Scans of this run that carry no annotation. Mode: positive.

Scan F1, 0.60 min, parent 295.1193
57.0722:77 81.0672:37 105.0691:31 119.0831:126 119.0913:111 123.0807:68 127.0354:103 131.0895:35 133.0642:999 137.0922:220 149.0215:159 151.0805:100 161.0988:77 177.1320:61 231.2087:46 235.1333:47 249.2298:145 277.1027:85 277.2135:498 277.2337:76 295.1166:300

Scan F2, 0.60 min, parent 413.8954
119.0855:306 133.0644:233 133.1024:49 135.0836:68 143.0862:32 145.1011:32 149.0214:39 156.0935:73 199.1064:67 249.2148:33 277.1057:44 277.1714:35 277.2168:166 295.1197:182 295.1612:36 295.1833:139 295.2374:161 380.3039:52 397.1699:99 397.2010:999 397.2623:126 397.3030:84

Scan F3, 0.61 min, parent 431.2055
119.0865:66 120.0884:46 133.0649:999 135.0801:56 279.1252:70 297.1319:391 414.1963:41 415.2098:659 418.2205:218

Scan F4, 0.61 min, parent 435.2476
119.0857:394 120.0890:368 121.0928:120 133.0654:154 135.0801:151 136.0843:139 137.0873:63 229.0022:62 279.1233:48 283.1432:47 284.1442:51 297.1325:195 415.2087:321 417.2125:37 418.2186:999 431.2425:168 435.2460:169

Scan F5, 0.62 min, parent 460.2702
119.0852:192 135.0813:40 415.2116:76 437.1927:999 443.2062:81 460.2677:240

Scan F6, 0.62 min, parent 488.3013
74.0974:170 415.2086:126 418.2192:44 437.1922:999 443.2050:124 460.2693:283 488.3020:298

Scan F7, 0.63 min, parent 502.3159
88.1132:562 415.2095:32 437.1927:171 443.2064:23 460.2672:61 488.2980:93 502.3155:999

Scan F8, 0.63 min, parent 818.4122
119.0856:146 135.0807:31 281.1377:64 387.1879:251 404.2107:116 415.2104:999 432.2367:639 437.1896:74 453.1566:60 471.1647:67 488.3023:44 502.3161:890 513.1760:412 818.4220:295

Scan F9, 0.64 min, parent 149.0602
51.0267:74 53.0417:199 55.0223:36 65.0412:725 77.0414:56 79.0566:31 80.0304:30 93.0350:39 95.0494:38 105.0343:246 105.0721:42 121.0295:999 133.0651:117 149.0603:595

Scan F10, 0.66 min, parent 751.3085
337.1051:82 415.2108:410 432.2377:196 437.1935:999 453.1676:699 751.3120:128

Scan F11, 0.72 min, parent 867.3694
451.7311:49 453.1678:999 454.0598:130 454.2557:53 454.3965:200 454.7233:190 454.8843:148 455.0652:87 867.3727:276

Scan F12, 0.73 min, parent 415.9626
107.0865:40 119.0860:999 120.0892:722 133.0648:53 135.0807:215 136.0841:122 281.1387:51 282.1416:75 398.2041:33

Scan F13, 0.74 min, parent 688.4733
212.2358:43 274.2735:999 415.2088:99 483.3537:86 500.2825:73 500.3781:244

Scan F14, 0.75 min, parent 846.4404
119.0858:125 135.0807:46 281.1389:145 295.1184:36 397.2018:40 415.2113:999 432.2383:485 846.4426:346

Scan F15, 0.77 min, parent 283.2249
55.0549:36 69.0374:34 114.9586:42 121.1009:41 123.1149:36 133.0680:50 133.1046:47 135.0686:47 135.0804:62 135.1142:35 136.0848:75 137.0887:44 137.0986:50 147.1163:31 153.1323:31 165.1261:39 212.2365:707 247.1990:48 257.1692:41 265.2232:82 274.1691:109 274.2748:999

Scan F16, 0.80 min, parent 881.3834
230.2476:470 453.1677:176 467.1833:999 644.4516:222 881.3875:143

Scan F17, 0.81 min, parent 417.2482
119.0866:999 120.0899:714 121.0932:204 133.0656:43 134.0690:31 135.0809:155 136.0839:102 137.0882:44 230.2486:193 282.1427:41 283.1438:53 344.1350:34 400.2015:65

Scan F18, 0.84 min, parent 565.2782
59.0630:77 394.0902:41 450.1522:38 453.1678:812 467.1838:999 509.2207:68 565.2795:761

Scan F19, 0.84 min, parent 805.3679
391.1671:114 437.1927:999 453.1664:137 467.1801:170 509.2175:34 565.2778:278 805.3687:320

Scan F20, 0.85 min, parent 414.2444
119.0862:999 129.0553:49 133.0654:99 135.0808:256 159.1163:35 199.1119:33 207.1010:37 217.1216:36 247.1349:40 263.1282:284 397.2019:701

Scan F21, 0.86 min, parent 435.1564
119.0852:64 120.0895:56 121.0907:18 135.0793:22 136.0832:27 137.0862:12 263.1281:61 283.1422:10 284.1492:15 321.1451:13 397.1988:182 406.1598:20 414.2282:63 418.2195:135 423.1595:199 423.2619:12 427.1402:21 427.1610:12 427.2321:241 427.3162:9 427.3490:9 435.1589:999

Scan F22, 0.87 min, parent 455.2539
59.0632:281 331.1334:94 395.1018:92 430.2358:53 433.1521:48 434.1824:57 437.1928:999 447.2107:86 447.2688:88 451.1623:433 451.2087:99 451.2787:32 455.2522:717

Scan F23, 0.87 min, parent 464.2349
353.1866:32 437.1951:207 447.2062:256 451.1600:83 455.1687:999 455.2530:312

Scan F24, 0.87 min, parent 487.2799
59.0625:112 353.1860:60 391.1449:34 437.1924:169 447.2085:426 451.1665:61 455.1680:999 455.2542:252 464.2361:45 464.3289:44 487.2853:229

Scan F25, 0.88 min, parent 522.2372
260.9908:36 337.0239:82 393.0868:314 415.2123:85 447.2057:55 449.1490:999 455.1678:141 455.2583:33 487.2847:56 501.2862:50 518.3121:32 522.2372:153

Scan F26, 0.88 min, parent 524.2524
260.9937:39 331.1295:89 337.0226:73 377.0918:37 387.1923:66 393.0865:259 395.1000:145 433.1527:64 449.1493:592 451.1640:999 455.1685:41 507.2211:86 522.2367:80 524.2563:157

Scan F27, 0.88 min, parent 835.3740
331.1297:146 377.0908:74 387.1944:100 393.0860:102 395.0997:226 421.2121:323 433.1535:97 437.1927:332 449.1470:253 451.1643:999 507.2238:49 522.2411:34 524.2603:143

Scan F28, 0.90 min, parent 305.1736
130.9398:150 133.0659:475 143.0796:126 145.1045:103 149.0262:154 157.1007:89 185.1286:67 187.0003:103 213.1306:86 241.1179:118 243.0578:79 245.2255:124 249.1893:99 251.1288:240 251.1650:83 251.1995:159 263.2400:242 281.2515:155 285.2214:78 299.1281:119 299.1607:125 299.2599:999

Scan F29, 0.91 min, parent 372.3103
85.0306:45 163.0753:132 365.1367:999 372.3101:312

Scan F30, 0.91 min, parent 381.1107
163.0769:63 299.2580:33 313.2418:29 365.1369:846 372.3087:531 381.1093:999

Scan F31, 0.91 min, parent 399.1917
83.0495:40 119.0858:310 133.0655:704 227.0476:82 235.1412:73 251.1272:543 283.1074:32 287.0715:163 317.1136:70 343.1332:784 365.1376:467 372.1972:33 372.3126:273 381.1082:999 381.2155:35 385.2054:71 385.2294:46 385.2911:75 385.3308:38 399.1957:563

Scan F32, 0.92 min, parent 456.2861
59.0630:569 60.0657:72 88.1137:150 119.0862:110 133.0671:77 156.1362:81 227.0470:101 251.1273:300 287.0692:203 299.1649:44 317.1187:68 343.1297:999 365.1407:256 372.3075:180 381.1108:611 385.2163:64 385.3033:49 399.1925:607 399.2458:50 399.2952:47 399.3402:40 439.2483:46

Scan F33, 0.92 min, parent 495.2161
133.1019:16 161.1319:77 343.1309:69 365.1338:25 372.3082:19 381.1097:38 381.2246:13 385.2115:13 399.2011:55 435.1522:34 437.2007:20 440.2621:15 456.1701:101 456.2637:206 457.1823:36 457.2546:416 495.2133:999

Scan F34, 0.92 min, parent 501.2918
59.0635:48 399.1892:36 435.1580:53 456.1709:55 456.2605:137 457.2513:238 495.2138:999 501.2929:151

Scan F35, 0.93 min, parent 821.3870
343.1292:40 407.1811:382 419.1935:36 423.1519:47 435.1562:55 437.1921:406 453.1652:152 456.1666:69 456.2681:107 457.2534:229 479.2386:78 495.2137:999 501.2940:204 821.3848:172

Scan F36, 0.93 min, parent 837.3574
407.1818:526 419.1863:30 423.1565:417 437.1903:732 438.1946:33 453.1677:622 456.2627:75 457.2516:152 479.2425:102 495.2120:999 501.2959:130 501.3801:43 543.1624:30 652.5479:41 821.3840:284 837.3560:70

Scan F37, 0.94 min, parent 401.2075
59.0632:384 88.1135:47 163.0752:999 343.1559:218 360.1790:41 401.2070:214

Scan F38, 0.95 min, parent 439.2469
119.0862:999 133.0659:195 163.0753:340 188.1143:61 261.1123:304 305.1785:56 343.1532:257 360.1826:55 401.2083:613 401.2581:57 401.2785:58 401.3335:51 439.2464:360

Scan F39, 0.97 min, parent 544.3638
88.1132:134 515.3123:999 544.3594:638

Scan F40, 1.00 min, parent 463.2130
59.0630:82 256.2632:263 274.2780:41 283.2633:30 318.1190:40 318.3007:999 381.1121:44 463.2130:228

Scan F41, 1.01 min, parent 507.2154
256.2649:155 318.3001:842 365.1329:66 377.2001:33 381.1105:145 395.1021:80 422.1740:38 451.1627:127 463.2137:999 463.3281:61 507.2200:285

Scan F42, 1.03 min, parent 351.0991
133.0628:19 149.0236:291 205.0871:124 313.1444:151 321.2416:635 351.1006:999

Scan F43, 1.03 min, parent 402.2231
59.0639:43 88.1125:42 119.0861:38 133.0653:999 157.1022:35 159.1164:84 169.1022:34 187.1114:142 233.1160:105 235.1326:79 251.1276:274 313.1430:76 321.2406:230 337.1826:35 351.0995:562 351.2531:43 367.1972:49 383.1813:53 385.1988:100 400.2082:81 400.2496:119 402.2237:64

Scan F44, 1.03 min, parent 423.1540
133.0649:999 159.1171:61 187.1103:187 233.1183:163 235.1299:186 251.1264:681 313.1422:68 321.2398:312 344.1364:48 351.1000:825 351.2117:54 351.2476:51 353.2655:54 367.1935:52 367.2882:62 383.1908:76 385.2029:197 400.2171:52 400.2523:159 402.2309:63 406.1680:76 423.1571:657

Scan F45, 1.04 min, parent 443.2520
59.0641:514 119.0847:166 147.1164:159 198.9921:503 233.1223:178 251.1306:225 262.1132:185 283.1746:296 313.1443:209 351.1019:518 402.2327:203 413.2300:211 423.1582:650 423.2357:236 423.2756:200 423.3315:685 430.2491:251 440.2498:488 440.2956:222 440.3221:327 440.3568:999 443.2513:434

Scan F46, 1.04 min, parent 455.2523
59.0633:999 198.9889:61 235.1283:52 239.1517:47 251.1297:55 283.1750:94 349.2352:55 351.0980:145 423.1549:222 423.2298:79 423.2729:48 423.3274:222 430.2459:50 440.2548:61 440.2723:72 440.3535:267 443.1242:53 443.2318:48 443.2523:94 443.3045:60 443.3486:70 455.2550:602

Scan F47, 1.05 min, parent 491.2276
59.0632:108 198.9897:46 283.1766:69 321.2496:44 351.0981:98 423.1591:164 423.2301:59 423.3313:86 426.3070:40 430.2407:111 440.1952:52 440.2652:87 440.2935:66 440.3512:200 443.2407:115 443.2729:65 443.3254:43 443.3428:55 455.1687:999 455.2533:680 455.3001:60 491.2267:158

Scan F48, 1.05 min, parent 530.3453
59.0631:52 133.0877:67 177.1139:76 283.1711:50 371.2275:193 423.3187:58 423.3417:57 440.2500:65 440.2918:61 440.3594:85 443.3479:61 455.1750:566 455.2552:345 474.1570:62 491.2323:172 491.3213:81 511.3827:191 528.2637:66 528.2922:76 528.3473:59 528.4100:999 530.3517:174

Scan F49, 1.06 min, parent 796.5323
133.0852:39 177.1119:34 233.1929:54 277.2154:99 321.2442:35 447.2614:74 455.1674:67 455.2520:70 491.3307:32 528.4062:136 530.3480:57 559.3883:243 576.4114:999 779.5260:39 796.5381:692

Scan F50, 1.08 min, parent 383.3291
133.0638:71 149.0224:611 205.0850:437 231.1064:38 256.2658:35 263.2031:34 289.1536:37 295.2377:36 299.2259:51 299.2610:44 300.2928:127 301.1387:223 313.1436:999 330.3347:41 362.1586:41 362.3260:421 383.3315:774

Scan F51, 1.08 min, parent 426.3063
88.1138:129 101.0611:37 133.0651:97 149.0242:263 159.1120:65 205.0869:216 233.1122:37 281.2106:37 299.2595:42 300.2881:43 301.1410:338 313.1437:643 327.2590:40 362.2033:42 362.2524:42 362.2967:39 362.3244:256 383.1570:51 383.1946:72 383.2170:102 383.2829:47 383.3310:999

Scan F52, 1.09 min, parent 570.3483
184.0732:666 550.3297:54 568.3391:999 570.3448:153

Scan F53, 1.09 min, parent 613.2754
184.0732:252 301.1430:85 335.1240:467 550.3308:33 568.3375:999 570.3452:240 596.1642:77 613.2783:57

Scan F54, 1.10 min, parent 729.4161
184.0718:56 274.2733:57 301.1398:119 335.1242:783 451.2140:26 540.1119:25 550.3326:28 568.3397:711 570.3419:165 596.1631:146 613.1843:40 613.2078:36 613.2739:57 613.4419:25 729.4167:999

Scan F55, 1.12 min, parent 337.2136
59.0633:999 133.0643:114 159.1172:36 187.1125:52 300.2634:132 301.1415:634 317.1161:379 335.1259:699 335.2649:47 337.2130:282

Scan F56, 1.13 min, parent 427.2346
59.0620:999 119.0883:192 133.0632:117 159.1122:65 187.1127:84 279.0880:90 283.1607:65 300.2605:251 301.1393:607 317.1158:402 335.1292:957 335.2159:94 335.2515:66 337.1546:75 337.2057:232 337.2222:377 337.2928:66 349.2938:96 366.1333:88 366.2108:108 366.2595:540 427.2352:849

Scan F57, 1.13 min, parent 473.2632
59.0636:326 427.2354:37 448.3423:999 473.2647:729

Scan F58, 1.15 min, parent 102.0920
60.0468:999 60.0832:217 102.0917:342

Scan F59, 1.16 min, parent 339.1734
245.2269:86 256.2646:57 263.2381:107 274.2752:999 281.2487:152 299.2586:487 316.2902:35 339.1767:53

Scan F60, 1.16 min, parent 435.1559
235.2417:48 245.2263:58 256.2642:29 263.2379:115 274.1769:30 274.2750:902 281.2476:163 299.2583:489 316.2807:29 339.1812:52 435.1578:999

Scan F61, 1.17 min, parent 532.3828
133.0855:62 177.1118:33 233.1910:39 277.2146:52 385.2738:999 403.2358:71 415.2146:32 435.1537:61 471.3299:58 488.3551:117 515.3541:258 520.3337:69 526.2924:688 532.3812:838

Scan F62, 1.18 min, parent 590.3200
133.0859:43 146.9829:65 177.1138:37 184.0725:663 277.2174:60 291.2307:35 313.2757:37 385.2739:547 403.2328:108 407.2562:75 435.1647:45 488.3540:81 515.3578:335 520.3424:67 526.2941:468 527.3559:54 531.2471:271 532.3826:885 544.3384:999 573.4071:112 590.3174:985

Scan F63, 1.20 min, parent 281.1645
121.0300:55 122.0341:43 123.0345:55 149.0229:798 150.0266:852 151.0294:999 205.0979:30 206.0909:61 207.0914:99 212.2367:259 223.1132:34 255.2321:98 263.2343:42 272.2595:537 281.1635:160

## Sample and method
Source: Mus musculus
Sample: material: retinal tissue; sex: male; method: QTOF positive mode; time: 1 year old
Data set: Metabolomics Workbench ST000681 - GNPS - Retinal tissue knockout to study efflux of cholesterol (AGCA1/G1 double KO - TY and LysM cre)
